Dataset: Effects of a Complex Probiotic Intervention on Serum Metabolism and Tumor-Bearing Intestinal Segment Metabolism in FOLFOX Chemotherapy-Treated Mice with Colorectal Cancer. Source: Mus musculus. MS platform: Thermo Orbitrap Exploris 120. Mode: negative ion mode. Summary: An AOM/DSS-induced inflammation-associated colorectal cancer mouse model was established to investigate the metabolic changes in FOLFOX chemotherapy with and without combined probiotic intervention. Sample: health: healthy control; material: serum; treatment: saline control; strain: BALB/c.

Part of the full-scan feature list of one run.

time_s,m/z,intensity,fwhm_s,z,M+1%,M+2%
103,883.616,7.8e5,5,1,53,-
103,823.521,7.0e5,4,-,-,-
103,822.510,6.0e5,5,-,-,-
103,230.024,5.0e5,4,-,-,-
103,157.061,3.9e5,5,-,-,-
103,221.023,3.3e5,3,-,-,-
103,869.422,3.0e5,5,-,-,-
103,211.001,2.8e5,6,-,-,-
103,85.029,2.7e5,12,-,-,-
103,251.095,2.5e5,12,-,-,-
103,115.003,2.3e5,7,-,-,-
103,853.452,2.3e5,3,-,-,-
103,215.020,2.1e5,3,-,-,-
103,799.445,1.6e5,4,-,-,-
104,787.594,1.7e6,5,1,53,-
104,163.060,9.4e5,4,-,-,-
104,275.103,9.0e5,3,-,-,-
104,84.951,5.7e5,5,-,-,-
104,593.271,3.6e5,9,-,-,-
104,335.100,3.4e5,4,-,-,-
104,520.375,3.0e5,5,-,-,-
104,783.476,2.3e5,5,-,-,-
104,87.045,2.3e5,11,-,-,-
104,297.242,2.2e5,12,-,-,-
104,662.254,1.8e5,4,-,-,-
104,80.503,1.8e5,6,-,-,-
105,762.539,1.9e6,7,-,-,-
105,415.159,1.7e6,3,1,20,-
105,87.008,1.7e6,5,-,-,-
105,750.538,1.4e6,7,-,-,-
105,775.593,1.3e6,4,1,43,-
105,112.985,9.8e5,15,-,-,-
105,223.075,9.4e5,3,-,-,-
105,737.604,8.2e5,6,-,-,-
105,861.548,5.4e5,5,1,46,-
105,594.377,4.7e5,7,2,71,-
105,805.604,4.6e5,8,1,66,-
105,80.391,4.6e5,6,-,-,-
105,712.505,3.4e5,7,-,-,-
105,552.308,3.4e5,5,-,-,-
